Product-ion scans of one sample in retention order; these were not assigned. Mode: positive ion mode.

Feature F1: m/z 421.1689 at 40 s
strong (>30%): 421.1679
medium (5-30%): 363.1624
weak (<5%): 84.0800 131.0799 139.0405 152.0674 171.0337 177.9983 210.8763 225.0661 228.2060 230.0515 260.1992 263.0550 274.0637 277.9924 305.1628 305.8998 306.1543 322.9558 323.0653 344.0630 345.1474 353.1783 354.1786 361.1551 364.1648 373.0583

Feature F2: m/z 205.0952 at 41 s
strong (>30%): 188.0699 205.0918
medium (5-30%): 118.0635 146.0601 161.0643 183.0799 189.0763
weak (<5%): 143.0716 170.0601 181.9494 186.9564 194.9903

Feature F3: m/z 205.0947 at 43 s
strong (>30%): 188.0704 205.0911
medium (5-30%): 118.0642 144.0784 146.0600 161.0684 181.9483 189.0742
weak (<5%): 115.0542 159.0883 170.0634

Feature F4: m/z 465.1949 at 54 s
strong (>30%): 465.1940
medium (5-30%): 349.1842 407.1881
weak (<5%): 103.0367 110.0790 133.0876 159.0337 160.9723 170.0617 175.0120 194.1275 249.0409 254.0972 256.0425 270.9264 301.1297 317.0482 328.1489 357.2031 366.9289 372.3423 377.1239 400.1385 407.3272 408.2028 442.9918 445.0836 463.2552

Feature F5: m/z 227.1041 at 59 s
strong (>30%): 227.1043
medium (5-30%): 148.0554 163.0258 181.9488 183.0769 184.9751 205.0981
weak (<5%): 79.0529 89.0640 137.0136 139.0518 145.0186 159.9698 161.0601 163.9397 167.1038 179.9817 181.0389 186.9573 192.0663 192.9120 199.0518 203.9345 204.9537 206.9732 207.0515 218.1042 222.9132

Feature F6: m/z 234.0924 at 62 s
strong (>30%): 234.0954
medium (5-30%): 100.9868 131.9722 136.8779 147.9811 161.0714 168.9437 175.0804 182.0570 184.9545 187.1184 192.0369 194.9459 204.0814 204.9668 205.0013 209.9518 210.9733 215.9132 217.1012

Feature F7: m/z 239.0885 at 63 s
strong (>30%): 239.0871
medium (5-30%): 147.0100 148.1118 163.9413 167.0598 168.9223 169.9374 177.0415 177.1028 196.9181 209.9402 211.9430 212.0798 218.0675 219.9308 222.0765 222.8128 222.9955 233.9189 233.9380 235.0472

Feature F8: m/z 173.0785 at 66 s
strong (>30%): 173.0775
medium (5-30%): 84.9602 109.0971 128.0209 131.9282 144.0002 146.9971 148.9793 162.0054 165.0492 167.9494
weak (<5%): 157.9868

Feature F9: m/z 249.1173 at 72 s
strong (>30%): 249.1163
medium (5-30%): 161.0643 181.0404 185.0677 207.0560
weak (<5%): 89.0581 107.0453 119.0001 120.0405 124.0778 146.0491 153.0482 172.0688 182.9550 207.1304 224.0410 225.0627

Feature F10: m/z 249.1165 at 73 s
strong (>30%): 249.1185
medium (5-30%): 76.9189 86.9738 100.9959 114.9715 129.0811 135.0206 161.0636 163.0296 174.0734 198.9553 199.0492 205.9434 207.0649 222.0180 225.0594 226.9466
weak (<5%): 150.1261 161.0954 164.0323 177.0191 189.0402 201.0996 231.9567 239.0754

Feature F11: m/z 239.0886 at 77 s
strong (>30%): 239.0903
medium (5-30%): 85.0992 95.0828 133.0803 138.0209 138.0614 169.9261 170.9411 182.0067 186.9409 203.8798 205.9385 213.9274 219.8719 220.1460 222.0692
weak (<5%): 138.1476 191.9662 216.9308 236.9925

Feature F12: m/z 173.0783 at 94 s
strong (>30%): 173.0770
medium (5-30%): 84.9609 88.0130 90.9016 97.9926 127.0630 131.9268 132.0023 144.0002 145.0755 147.0713 148.9732 149.9428 150.0170 155.9717
weak (<5%): 144.1192

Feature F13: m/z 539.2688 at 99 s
strong (>30%): 539.2672
medium (5-30%): 481.2636
weak (<5%): 90.0599 97.0264 125.0265 162.9679 183.0116 185.9507 219.8862 255.0475 257.0693 277.1584 282.9179 288.1421 333.0159 355.1885 359.2484 372.7123 376.1869 387.7740 421.0887 448.9901 473.4776 482.2642 491.2480 509.1467 519.1406 519.2884

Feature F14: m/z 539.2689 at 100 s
strong (>30%): 539.2665
medium (5-30%): 481.2594
weak (<5%): 87.9625 143.0031 147.0843 154.9870 156.1391 169.0627 174.9663 176.9735 235.0381 238.9239 248.9227 308.1698 316.9027 358.8050 387.2481 421.3008 429.3438 439.3460 442.7628 459.2793 460.9910 472.0404 482.2679 491.7951 499.1443 536.3480

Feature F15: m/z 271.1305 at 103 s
strong (>30%): 271.1303
medium (5-30%): 84.9562 88.0749 118.9983 145.0163 153.0874 171.1346 174.0738 227.1487 229.2199 244.0257 248.0557 265.0155
weak (<5%): 120.0885 176.9687 188.9729 200.0684 207.0507 219.0917 252.0658 269.1273

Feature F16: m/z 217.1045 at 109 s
strong (>30%): 217.1046
medium (5-30%): 137.0082 146.9938 151.9303 167.0168 181.1149 191.0572 198.9475 207.0126 208.0897 211.9446 213.9646

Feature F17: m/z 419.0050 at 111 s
strong (>30%): 419.0049
medium (5-30%): 85.0258 189.0038 198.9884 221.0154 222.0710 224.0390 236.0232 236.1488 238.9766 246.0767 248.8050 255.0701 258.0872 266.8917 302.1105 302.8495 311.1834 326.9832 337.8572 348.8834 354.0796 354.3515 356.1327 365.9510 389.2228 401.2211 402.8562

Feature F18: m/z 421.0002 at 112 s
strong (>30%): 419.0011 421.0011
medium (5-30%): 120.0840 166.0087 168.9842 183.0077 197.9601 217.1038 221.0174 223.0169 237.9770 240.9960 241.0743 251.0855 272.9175 282.1110 308.1386 310.1734 310.8977 313.9174 323.1132 331.2047 333.2416 340.2674 355.1978 376.2304 400.1882 401.9904

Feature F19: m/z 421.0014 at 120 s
strong (>30%): 419.0064 421.0031
medium (5-30%): 148.9596 166.0085 186.0795 221.0132 223.0282 240.9748 242.9794 255.2294 257.1129 258.9863 262.8322 287.8676 296.8346 307.9031 312.0317 313.1436 327.1635 331.2184 350.0449 354.9398 372.9358 375.1985 375.2296 418.8471 418.9689

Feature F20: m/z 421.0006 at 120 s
strong (>30%): 221.0210 419.0007 421.0011
medium (5-30%): 109.1012 117.0723 143.0024 167.0714 170.9708 195.0633 198.9771 205.0176 222.9705 223.0123 238.9807 240.9733 247.1030 255.0930 278.1032 290.9023 303.0713 336.1698 355.1924 371.2408 375.2238 377.2300 402.9441 418.1955 419.2764

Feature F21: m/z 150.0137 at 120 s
strong (>30%): 84.9584 131.9985 150.0159
medium (5-30%): 88.0137 89.0592 99.0044 105.0324 118.9804 122.0174 127.0006 143.9714
weak (<5%): 120.9758

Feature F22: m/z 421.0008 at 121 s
strong (>30%): 419.0055 421.0006
medium (5-30%): 113.9566 120.9694 130.0656 144.0966 149.0217 163.0568 207.0092 221.0207 229.0393 238.9848 240.9849 274.0698 280.1161 283.2819 339.2158 355.1855 355.3046 356.1920 357.2030 358.1922 375.0464 382.0892 399.1325 409.7776 419.1491
weak (<5%): 382.9409

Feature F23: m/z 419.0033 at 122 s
strong (>30%): 419.0042
medium (5-30%): 74.9522 85.0258 133.0821 147.0654 149.0199 164.9972 165.9161 200.9916 204.9547 205.1361 207.2061 218.0173 221.0210 227.2055 227.9897 238.9935 247.0254 258.8999 272.1287 283.1732 299.2168 327.1624 340.2236 388.2766 391.2319 400.2103 417.1807

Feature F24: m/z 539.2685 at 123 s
strong (>30%): 539.2661
medium (5-30%): 481.2624 482.2534
weak (<5%): 116.9655 136.1153 140.0686 160.9818 174.9701 176.9671 181.0683 182.9569 191.0260 193.0961 194.0679 194.9355 200.8736 207.0390 222.9492 273.0156 275.1073 287.9070 383.2315 414.1682 428.4802 452.9312 453.9484 519.2883 523.2670

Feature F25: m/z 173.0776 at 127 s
strong (>30%): 84.9608 102.9682 173.0773
medium (5-30%): 85.1026 90.9012 113.0607 125.9925 131.9528 148.9759 149.9400 150.0178 155.1109 156.0348 162.9946 166.9877 170.9614

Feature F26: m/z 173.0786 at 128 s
strong (>30%): 173.0785
medium (5-30%): 84.9604 102.9673 122.0205 138.1286 143.9955 144.9549 144.9836 146.0620 148.9768 149.0234 149.9373 165.0457
weak (<5%): 120.9792

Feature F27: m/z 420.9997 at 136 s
strong (>30%): 419.0032 421.0013
medium (5-30%): 198.9922 221.0156 238.9815 240.9860 263.9169 375.2141
weak (<5%): 127.0367 135.0459 161.0038 161.1339 165.0022 165.0184 174.0910 187.2294 220.0179 233.0229 237.9744 238.0257 299.1664 307.1326 310.0147 401.0511 419.2310

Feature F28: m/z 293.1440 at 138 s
strong (>30%): 293.1475
medium (5-30%): 80.0541 89.0655 103.0389 115.9581 122.0919 126.9744 179.0219 181.1021 191.9256 207.0536 225.0613 231.0190 233.0768 245.0931 250.8974 251.0821 264.0286 265.0847 275.1467 291.1531
weak (<5%): 176.9005

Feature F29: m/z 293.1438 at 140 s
strong (>30%): 293.1462
medium (5-30%): 89.0598 91.0526 137.0119 139.1125 152.0586 152.1110 160.0536 161.0669 163.0269 166.0896 174.0755 205.0448 205.0907 207.0516 219.0307 225.0659 233.0709 236.9720 239.1992 248.0287 249.1185 251.0676 252.0855 266.8650 271.1288 277.0908 278.1019

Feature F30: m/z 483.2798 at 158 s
strong (>30%): 89.0595 133.0857 166.0899 177.1115
medium (5-30%): 80.0540 87.0428 90.0622 124.0798 144.0775 146.0944 188.1034 221.1359 481.2607
weak (<5%): 102.0674 103.0371 107.0694 131.0716 134.0880 155.1002 168.1058 199.1220 210.1190 222.1396 265.1654 283.1818 309.1918 480.2640

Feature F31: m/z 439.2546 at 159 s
strong (>30%): 89.0592 133.0848 144.0773
medium (5-30%): 80.0538 91.0551 102.0672 107.0502 117.0898 122.0646 124.0798 128.0850 131.0663 141.0949 155.0977 166.0889 169.1257 177.1070 178.0837 178.1134 179.1113 182.0938 201.1114 221.1380 224.0960 262.0760 328.0796 430.1211 437.2375

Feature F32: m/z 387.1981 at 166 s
strong (>30%): 387.1985
weak (<5%): 109.0857 123.0403 129.0523 131.0844 134.1006 148.0577 149.0962 158.0717 168.0839 170.0558 175.1002 180.1040 188.1109 196.1056 197.0795 205.0910 210.0960 278.2129 286.0848 292.1397 323.1474 331.8168 333.2147 340.2065 384.7218 385.1841 385.2406

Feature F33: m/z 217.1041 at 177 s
strong (>30%): 217.1031
medium (5-30%): 86.0567 111.0751 126.9685 149.1298 155.0442 174.1137 181.1436
weak (<5%): 128.0596

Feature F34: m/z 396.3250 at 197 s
strong (>30%): 396.3250
weak (<5%): 81.0700 87.0442 98.1008 119.0826 124.9048 142.9784 145.0640 148.1159 164.0497 171.1208 172.8012 189.0479 189.1277 193.0123 199.1497 201.1223 236.2517 254.0518 263.1423 277.0933 327.8658 335.1512 336.1449 364.1116 380.2988 382.3040 394.3093

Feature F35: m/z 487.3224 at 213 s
strong (>30%): 430.3325 487.3227
medium (5-30%): 95.0864 122.0976 133.0915 145.1026 147.1185 157.0988 161.1344 163.1115 163.1488 173.1316 185.1332 189.1207 198.1087 201.1652 245.1536 247.1673 249.1860 255.2139 271.2131 273.2214 412.3163 428.3134 431.3235 445.2797 472.3409 485.2689

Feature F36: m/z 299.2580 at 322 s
strong (>30%): 81.0699 141.1275 253.2515 299.2597
medium (5-30%): 83.0849 95.0843 97.1005 107.0848 109.1009 111.1176 123.1169 125.1305 133.1008 137.1326 142.1285 151.1136 163.1486 165.1261 169.1582 181.1584 183.1714 211.1661 235.2421 245.2270 254.2565 263.2374 281.2457 282.2476

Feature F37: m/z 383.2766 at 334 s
strong (>30%): 383.2776
weak (<5%): 81.0477 81.0694 87.0427 107.0899 110.0631 110.0954 122.0983 123.1185 129.0709 131.0519 135.0477 137.0599 160.1221 178.1603 193.1061 245.2259 246.1857 261.2549 283.1766 293.1781 312.3313 336.3304 338.3510 366.3463 381.2637 381.3474 381.7483

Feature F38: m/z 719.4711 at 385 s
strong (>30%): 717.4753 719.4716
medium (5-30%): 171.1380 227.2003

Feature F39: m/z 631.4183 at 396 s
strong (>30%): 171.1377 199.1689 227.2005 629.4217 631.4202
weak (<5%): 172.1433 200.1738 321.3283 628.6216 629.3536

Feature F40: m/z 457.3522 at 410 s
strong (>30%): 311.2939 457.3514
medium (5-30%): 312.2957
weak (<5%): 97.0994

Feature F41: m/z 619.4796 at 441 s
strong (>30%): 171.1376 199.1695 227.2006 255.2321
medium (5-30%): 172.1418 200.1723 228.2044 256.2356

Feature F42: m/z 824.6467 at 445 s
strong (>30%): 227.2000 824.6466
medium (5-30%): 228.2040
weak (<5%): 171.1391 199.1690 255.2319 283.2644

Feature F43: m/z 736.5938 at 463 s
strong (>30%): 227.2005 736.5954
medium (5-30%): 117.0912 143.1050 199.1698 228.1984 255.2304 311.2940 312.2976 367.3563
weak (<5%): 81.0680 83.0879 99.0796 115.0738 145.1051 171.1374 173.1560 175.1299 283.2619 358.2767 368.3528 435.3965 563.4941 564.5134 732.4985 733.4845 733.5187 734.5635

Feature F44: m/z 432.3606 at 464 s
strong (>30%): 98.9843 191.1065 432.3560
medium (5-30%): 135.0801 151.0749 152.0804 164.0853 176.0846 189.0904 192.1096 414.3443 430.3738
weak (<5%): 95.0864 96.0888 123.1162 193.1119 203.1078 217.1257 415.3547 430.3252

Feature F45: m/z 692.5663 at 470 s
strong (>30%): 227.2009 692.5673
medium (5-30%): 311.2953 414.3002
weak (<5%): 76.0378 117.0907 143.1076 144.1116 149.1322 171.1358 228.2037 255.2337 283.2638 339.2695 552.5375 647.4909

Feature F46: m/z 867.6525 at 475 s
strong (>30%): 227.2003 255.2316
medium (5-30%): 98.9839 199.1685 228.2033 256.2356 283.2635 435.3585
weak (<5%): 267.1716

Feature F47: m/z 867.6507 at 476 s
strong (>30%): 98.9837 199.1693 227.1998 255.2317 283.2646
medium (5-30%): 116.9941 228.2043 256.2357 267.1718 284.2668 435.3612
weak (<5%): 200.1742 271.2268 359.2774 436.3678

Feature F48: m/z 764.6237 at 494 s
strong (>30%): 199.1696 309.2790 762.6081 764.6312
medium (5-30%): 200.1707 227.1975 228.2069 255.2298 256.2333 283.2628 310.2806 311.2920 395.3863 414.3063
weak (<5%): 83.0837 87.0444 89.0603 95.0846 97.1017 284.2664 312.2964 340.3244 761.5472

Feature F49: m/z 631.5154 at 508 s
strong (>30%): 227.2001 255.2319
medium (5-30%): 228.2033 256.2350

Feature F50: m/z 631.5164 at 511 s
strong (>30%): 227.2006 255.2322
medium (5-30%): 199.1691 228.2038 256.2351 283.2634

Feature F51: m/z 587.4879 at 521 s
strong (>30%): 227.2001 255.2317
medium (5-30%): 199.1672 228.2023 252.2683 256.2340 283.2628 311.2950 524.5031 525.5096 566.5119 567.5167
weak (<5%): 171.1393 284.2653

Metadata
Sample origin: Homo sapiens
MS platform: maXis
Sample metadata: treatment: diet with fewer than 10 types of plants; method: maXis QTOF LC-MS
Study: American Gut Project - Subset of High vs Low Plant Eaters - MZmine Processing for FBMN
MassIVE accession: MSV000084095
